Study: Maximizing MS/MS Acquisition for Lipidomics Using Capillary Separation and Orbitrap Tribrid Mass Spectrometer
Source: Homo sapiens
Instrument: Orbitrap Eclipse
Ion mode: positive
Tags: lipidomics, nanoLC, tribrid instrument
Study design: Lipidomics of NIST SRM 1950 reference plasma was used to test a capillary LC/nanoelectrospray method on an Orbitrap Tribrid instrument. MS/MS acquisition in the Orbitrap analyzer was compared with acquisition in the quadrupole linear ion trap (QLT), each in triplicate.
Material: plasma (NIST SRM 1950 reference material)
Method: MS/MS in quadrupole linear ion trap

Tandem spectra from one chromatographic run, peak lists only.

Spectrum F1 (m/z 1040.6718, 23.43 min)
         n   m/z (Th)      Abund
================================
         1    85.0950          6
         2   184.0790          7
         3   252.7670         17
         4   264.2690        100
         5   282.1660         18
         6   326.2730          5
         7   506.3531         25
         8   518.4540         59
         9   533.8590          5
        10   536.4601         41
        11   536.8680          7
        12   680.6530          6
        13   696.0070          4
        14   815.0740          6
        15   866.5040          4
        16   880.1380          7
        17   912.4710          6

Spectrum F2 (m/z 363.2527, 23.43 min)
         n   m/z (Th)      Abund
================================
         1    56.9570         65
         2    69.0060          4
         3    81.0321          9
         4    84.0900          4
         5    85.0690          7
         6    95.0541          9
         7    97.0670          6
         8    98.9860          5
         9   123.1240         10
        10   125.0440          5
        11   135.0340          5
        12   137.0820          7
        13   143.0671          5
        14   148.9950        100
        15   163.0630          5
        16   202.0110          9
        17   209.1480          6
        18   251.0580         94
        19   307.1400         39
        20   345.2290          7
        21   345.9960          5

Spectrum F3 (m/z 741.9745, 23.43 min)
         n   m/z (Th)      Abund
================================
         1    71.0440          6
         2    83.0160          6
         3   137.0030          7
         4   146.9501         10
         5   167.1561          7
         6   184.0550         85
         7   201.0660         16
         8   202.2061          7
         9   282.3510          8
        10   286.2130        100
        11   299.8661          7
        12   300.2770          6
        13   376.8720          7
        14   382.6691         10
        15   385.1330          6
        16   410.4900         10
        17   411.0190         14
        18   425.6850         11
        19   452.9120         31
        20   466.1260          6
        21   468.0060         12
        22   488.7160          6
        23   494.7920         43
        24   495.2520          6
        25   508.6960          8
        26   509.9000         26
        27   512.2881          8
        28   529.2750          6
        29   536.9061         39
        30   549.6990         10
        31   558.2751         10
        32   559.0031          7
        33   560.9390          7
        34   576.7130          9
        35   577.0210         11
        36   619.0350         62

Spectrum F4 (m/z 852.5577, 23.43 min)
         n   m/z (Th)      Abund
================================
         1   184.0611         20
         2   283.0110        100
         3   569.3051          9
         4   569.6680         19
         5   572.6700         14
         6   573.6440          6
         7   574.4410          5
         8   574.7830          5
         9   591.4971          9

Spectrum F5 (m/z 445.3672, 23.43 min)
         n   m/z (Th)      Abund
================================
         1    56.9781         14
         2    68.9500          8
         3    71.0191         12
         4    73.0181         30
         5    73.9460          9
         6    81.0851          7
         7    83.1131          8
         8    85.1100          6
         9    95.0750          5
        10    97.1031          7
        11   118.9760          9
        12   121.1110          8
        13   138.9260         15
        14   140.0050         13
        15   145.0360          5
        16   148.9561         19
        17   165.0570          9
        18   167.0461         13
        19   168.1150         10
        20   185.1360          9
        21   186.0600         11
        22   203.1501         48
        23   203.9890         29
        24   205.1580         26
        25   224.9940          9
        26   239.2220          7
        27   269.0930          6
        28   307.2620          5
        29   308.2671          9
        30   325.9470          9
        31   342.0630          7
        32   343.8761         10
        33   358.9510         34
        34   359.9810        100
        35   418.3621          6
        36   428.4330         35

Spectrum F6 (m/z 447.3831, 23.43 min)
         n   m/z (Th)      Abund
================================
         1    56.9901         30
         2    68.9720         13
         3    71.0371         39
         4    72.9640         12
         5    81.0881          6
         6    83.0530          6
         7    85.1160         35
         8    91.1070         17
         9    93.0981          6
        10    95.0450          5
        11    97.0700          8
        12    99.1220         25
        13   100.0910          9
        14   123.1480          5
        15   135.0820          9
        16   138.9921          4
        17   148.9801        100
        18   151.0670          7
        19   163.1020          6
        20   165.0161         38
        21   167.0280         20
        22   168.9521          8
        23   177.0991          6
        24   199.0900          5
        25   202.9550          5
        26   204.0370          6
        27   223.1260          6
        28   224.9060          5
        29   225.2690          4
        30   226.9630          4
        31   326.9550          7
        32   343.1711          6
        33   358.9500          9
        34   360.0420          8
        35   361.0251         48
        36   429.4611         32

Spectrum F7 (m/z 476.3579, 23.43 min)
         n   m/z (Th)      Abund
================================
         1    73.0240         12
         2    91.0110          8
         3   117.0720          8
         4   149.0291         52
         5   159.0010          6
         6   167.0101         39
         7   221.1391         69
         8   224.9850         87
         9   226.9880         15
        10   238.1170          5
        11   238.9971        100
        12   281.0910         14
        13   284.8340          4
        14   295.1180         70
        15   299.0140         90
        16   307.0810          4
        17   313.1500         14
        18   339.1841          5
        19   354.8960          9
        20   355.2451          6
        21   363.1560          7
        22   364.1720          9
        23   369.1031         80
        24   381.3620         36
        25   476.3540         22

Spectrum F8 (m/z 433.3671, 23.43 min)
         n   m/z (Th)      Abund
================================
         1    56.9721         58
         2    67.0500          5
         3    68.9980         30
         4    80.9310         13
         5    83.1190         30
         6    85.1090         61
         7    97.0750         30
         8   101.9811          5
         9   107.0090          6
        10   109.1340          7
        11   111.0850         32
        12   119.0281        100
        13   120.0041         50
        14   123.0790         16
        15   125.1510         18
        16   135.0780         40
        17   136.0980         15
        18   141.0430          5
        19   149.0500         50
        20   150.9030         21
        21   155.0470          5
        22   159.2040          7
        23   165.0770         17
        24   166.1280          6
        25   167.0390         83
        26   167.9721          8
        27   177.0900         10
        28   191.0891         10
        29   215.9291          5
        30   301.9420          5
        31   321.0930          8
        32   351.3931          5
        33   363.1501          5
        34   377.1270         19
        35   387.2210          5
        36   415.3020         18

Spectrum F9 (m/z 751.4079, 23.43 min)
         n   m/z (Th)      Abund
================================
         1    80.9860          8
         2    86.0871          5
         3   184.0800        100
         4   185.1891          9
         5   340.4150         15
         6   568.4590         10
         7   610.4980         37

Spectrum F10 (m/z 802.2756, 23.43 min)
         n   m/z (Th)      Abund
================================
         1    86.0250          8
         2   126.0191          6
         3   146.9690          9
         4   183.9910        100
         5   620.5391         41
         6   744.4951         14

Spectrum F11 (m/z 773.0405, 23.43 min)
         n   m/z (Th)      Abund
================================
         1    68.9740         15
         2    73.9640         12
         3    82.9000         10
         4    97.9221         10
         5   149.1441         17
         6   166.9750         14
         7   184.0171         45
         8   186.0020         12
         9   217.0290         10
        10   220.9080         24
        11   222.0200         10
        12   225.1031         34
        13   239.1860        100
        14   268.1020         19
        15   269.2761         27
        16   295.3090         36
        17   296.0121         16
        18   299.0050         26
        19   299.3640         12
        20   300.2540         20
        21   316.1630         10
        22   355.0791         10
        23   369.1860         17
        24   370.3550         10
        25   381.7600         15
        26   396.7241         10
        27   489.6680         36
        28   490.0880         40
        29   490.7340         12
        30   491.1161         47
        31   492.9870         14
        32   508.0500         10
        33   535.1050         10
        34   589.0710         11
        35   703.1780         16
        36   729.2500         34

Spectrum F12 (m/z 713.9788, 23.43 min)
         n   m/z (Th)      Abund
================================
         1    86.0901         11
         2   101.9911         10
         3   121.1280         15
         4   133.0450         14
         5   183.9830        100
         6   229.0750         10
         7   355.9070         12
         8   381.7921         15
         9   384.0570         27
        10   398.6980         35
        11   399.9430         10
        12   413.6841         10
        13   425.9580         16
        14   426.8410         10
        15   440.7500         31
        16   466.8730         24
        17   467.9260         87
        18   482.5420         16
        19   482.9081         21
        20   494.4170         11
        21   509.8900         60
        22   510.3020         12
        23   513.9131         16
        24   514.8320         10
        25   520.7950         25
        26   534.7791         10
        27   540.2881         10
        28   542.0230         12
        29   563.8200         12
        30   573.5230          9
        31   574.3740         22
        32   574.7250         11
        33   577.8250         54
        34   578.2180         43
        35   590.9330         25
        36   604.9951         40

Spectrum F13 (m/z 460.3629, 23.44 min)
         n   m/z (Th)      Abund
================================
         1    56.9360         18
         2    69.0611         13
         3    71.0240         20
         4    72.9370         13
         5    81.0151         12
         6    85.0180         14
         7    91.0610         15
         8    95.0451         16
         9   109.0360         13
        10   123.0851         11
        11   149.0221         68
        12   150.0360         17
        13   151.0330         38
        14   158.9211         79
        15   160.0480         32
        16   167.0680         40
        17   169.0731         17
        18   195.0000         50
        19   220.9891         37
        20   223.0161         38
        21   225.0840         54
        22   226.2130         26
        23   227.0790         59
        24   239.0191         37
        25   239.9320         24
        26   240.9111         20
        27   283.0670         16
        28   297.0400         19
        29   299.1210         16
        30   299.9801         17
        31   301.0741         31
        32   349.2360         11
        33   371.1890         19
        34   383.2570         22
        35   384.3380        100
        36   443.3080         28

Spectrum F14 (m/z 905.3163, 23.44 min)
         n   m/z (Th)      Abund
================================
         1   149.0050         39
         2   184.1770         22
         3   221.0920         21
         4   224.9830         32
         5   229.8981         11
         6   239.0540         28
         7   248.1551          8
         8   256.9751         15
         9   268.1230         51
        10   268.8730         10
        11   285.0380         19
        12   286.8260         15
        13   287.1560          8
        14   298.9441         38
        15   299.3140          9
        16   305.8671         13
        17   306.2520          9
        18   307.1400         13
        19   340.8331         11
        20   355.0400         99
        21   358.7200         34
        22   359.0261        100
        23   359.8120         10
        24   414.9651         26
        25   418.7350          8
        26   429.0131         39
        27   429.3600         27
        28   474.7791          9
        29   479.6770         10
        30   496.1060         10
        31   571.5760         10
        32   601.5060          8
        33   620.6241         14
        34   629.5840         11
        35   629.9850         11
        36   723.6880         13

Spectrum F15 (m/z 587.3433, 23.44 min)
         n   m/z (Th)      Abund
================================
         1    80.9540          6
         2    95.0160          5
         3    99.0520         13
         4   102.0621          5
         5   109.0580          5
         6   110.9620          6
         7   121.1001          7
         8   154.8850         58
         9   155.9740          5
        10   272.2431         17
        11   316.9781          5
        12   317.2790          5
        13   346.3250        100
        14   406.1031          5
        15   427.3000         37
        16   428.2950         95
        17   434.3990          6
        18   570.4221          9

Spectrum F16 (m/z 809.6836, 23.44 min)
         n   m/z (Th)      Abund
================================
         1   184.1080        100
         2   185.0701         34
         3   186.0970         21
         4   809.6860          5

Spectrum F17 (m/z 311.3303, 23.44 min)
         n   m/z (Th)      Abund
================================
         1    54.9460         26
         2    57.0170         40
         3    69.0400         53
         4    71.0790         19
         5    73.0210         21
         6    81.0570          4
         7    83.0950         37
         8    85.0871         13
         9    91.0440         18
        10    95.0010          5
        11    97.0930         37
        12   111.0710         14
        13   135.0331          5
        14   221.0690         79
        15   224.9940         41
        16   227.0681          8
        17   238.2961          4
        18   239.0741        100

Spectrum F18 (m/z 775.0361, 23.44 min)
         n   m/z (Th)      Abund
================================
         1   184.1120        100
         2   184.8750         11
         3   223.0430         13
         4   240.9101          9
         5   298.8930          8
         6   301.2000         13
         7   383.8961         12
         8   385.1320          9
         9   398.9491          8
        10   399.8240         13
        11   425.7210         27
        12   426.1140         10
        13   440.6991         25
        14   466.7660         10
        15   467.7681         16
        16   468.2660         14
        17   482.9641         17
        18   494.6530         10
        19   498.7040         17
        20   509.9290         71
        21   513.6140          9
        22   513.9330         11
        23   514.6821          9
        24   524.8300          9
        25   526.1520         12
        26   541.9171         63
        27   552.1140          8
        28   563.8741         13
        29   577.6240         15
        30   577.9760          8
        31   598.4871         10
        32   600.8871          8
        33   605.0981         18
        34   621.9190          8
        35   714.8980         17
        36   757.2241         11

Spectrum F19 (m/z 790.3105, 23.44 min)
         n   m/z (Th)      Abund
================================
         1    86.0741         13
         2   146.9861         19
         3   184.0730         28
         4   299.3060          6
         5   490.0721          9
         6   585.5060         10
         7   607.5510        100
         8   731.5090         35

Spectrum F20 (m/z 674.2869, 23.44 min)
         n   m/z (Th)      Abund
================================
         1    67.0450          5
         2    71.1031         11
         3    81.0021          9
         4    83.0790          5
         5    95.0650         16
         6    97.1071          8
         7   109.0890          7
         8   123.1430          5
         9   184.0500         17
        10   407.9861        100

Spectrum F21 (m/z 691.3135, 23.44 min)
         n   m/z (Th)      Abund
================================
         1   184.0121        100
         2   185.0620         31
         3   186.0460         15
         4   407.9910         17
         5   674.3330          6

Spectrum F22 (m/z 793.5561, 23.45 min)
         n   m/z (Th)      Abund
================================
         1    86.0901          7
         2   184.0000        100
         3   184.9830         10
         4   610.5000         12
         5   734.4841          5

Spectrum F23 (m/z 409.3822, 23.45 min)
         n   m/z (Th)      Abund
================================
         1    54.8951          6
         2    56.9971         16
         3    69.0200         15
         4    70.9871         10
         5    81.0761         21
         6    93.1221          5
         7    95.0330         23
         8    97.0410         12
         9   101.0350         12
        10   107.1091          6
        11   109.1210         24
        12   111.0870         22
        13   119.1020          6
        14   123.1280         22
        15   135.1040         11
        16   137.1781          8
        17   149.1600         12
        18   161.0901          9
        19   163.0610         11
        20   174.9620          5
        21   177.1920          6
        22   187.2270          5
        23   191.0150          6
        24   201.2011          5
        25   203.1310         14
        26   215.1630          7
        27   228.8030          9
        28   229.1400         13
        29   241.2020          5
        30   270.9060         13
        31   283.1340          9
        32   297.1841          8
        33   353.3660          6
        34   353.7200          5
        35   391.4311          9
        36   409.3871        100

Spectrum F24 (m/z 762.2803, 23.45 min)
         n   m/z (Th)      Abund
================================
         1    72.9860         10
         2   184.0641        100
         3   185.1210         16
         4   186.0090          6
         5   223.0271         10
         6   224.1130         10
         7   226.1171          7
         8   284.9120          8
         9   286.0110         13
        10   287.1341         15
        11   298.9780         13
        12   301.0380         12
        13   355.0070         27
        14   355.6550          6
        15   355.9730         18
        16   356.3540         13
        17   357.0031         39
        18   358.1640         32
        19   358.9680          8
        20   359.9290         15
        21   361.0370         10
        22   362.1060         10
        23   388.9340         26
        24   389.4181         10
        25   390.0280         10
        26   428.9380          6
        27   430.1880         10
        28   431.1711          7
        29   432.0571         10
        30   476.9290         20
        31   477.8910          7
        32   494.9780         37
        33   495.7060          6
        34   496.1340         18
        35   622.3890         17
        36   622.7030         13

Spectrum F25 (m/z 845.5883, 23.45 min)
         n   m/z (Th)      Abund
================================
         1    71.0800          6
         2    86.0411          6
         3   184.1550        100
         4   264.2401         26
         5   265.0220          7
         6   283.0431         14
         7   503.4650          7
         8   568.2600          7
         9   568.6371         27
        10   570.5710         22
        11   571.0390          6
        12   662.3620         18
        13   662.8011          6
        14   786.5231         10

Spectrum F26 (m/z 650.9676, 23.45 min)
         n   m/z (Th)      Abund
================================
         1   102.0281          7
         2   312.1880          9
         3   355.1820         21
         4   356.7480          9
         5   358.7430         14
         6   370.3591         11
         7   373.8860          7
         8   382.6870         49
         9   398.0110         35
        10   398.6600         15
        11   400.9390          9
        12   411.9050         12
        13   425.0451         41
        14   438.8811         10
        15   439.7780         20
        16   441.0431          8
        17   455.0070          7
        18   456.0470          9
        19   457.8791         16
        20   466.8710         92
        21   469.0090          7
        22   481.6781         32
        23   482.2440          8
        24   484.7360         19
        25   508.9650        100
        26   523.8410         40
        27   524.2070         13
        28   526.3240          9
        29   540.7310         10
        30   550.7460         50
        31   551.1490         98
        32   582.8931         33
        33   583.2310          9
        34   607.9290          7
        35   633.1371         13
        36   637.3800          8

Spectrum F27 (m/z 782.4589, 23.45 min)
         n   m/z (Th)      Abund
================================
         1    87.9591         14
         2   125.9450         13
         3   183.8540        100

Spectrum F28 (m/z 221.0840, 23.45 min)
         n   m/z (Th)      Abund
================================
         1    56.9841          8
         2    73.0151         18
         3    75.0500         10
         4    90.9880         23
         5    93.0100         13
         6    95.0350          6
         7   121.0810          6
         8   135.1251          4
         9   148.9951        100
        10   162.9871          4
        11   177.0560          5
        12   208.9580          7

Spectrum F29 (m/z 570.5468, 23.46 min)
         n   m/z (Th)      Abund
================================
         1    71.0130          4
         2    81.0450          7
         3    95.1120          8
         4   108.9961          9
         5   123.0451         16
         6   184.0971          6
         7   225.2361          5
         8   270.2310          5
         9   311.3190          8
        10   328.3250          4
        11   368.3841         81
        12   394.4081          5
        13   568.5690        100

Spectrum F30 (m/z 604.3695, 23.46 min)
         n   m/z (Th)      Abund
================================
         1    71.0490          6
         2    85.1181          6
         3   104.0830          5
         4   111.0771          4
         5   183.9890         35
         6   197.0081          7
         7   237.1220          5
         8   254.8720          8
         9   255.2740          7
        10   261.1421          5
        11   265.3010          7
        12   283.1211          5
        13   314.3640         69
        14   334.8970          4
        15   427.3090         20
        16   428.2360         32
        17   428.9601          6
        18   429.3400        100
        19   430.0110         10
        20   489.3190          6
        21   491.0960          5
        22   494.2150         12
        23   550.3070          7
        24   550.6531          6
        25   571.2200          5
        26   571.5240          6
        27   573.2551          6
        28   588.4260          4
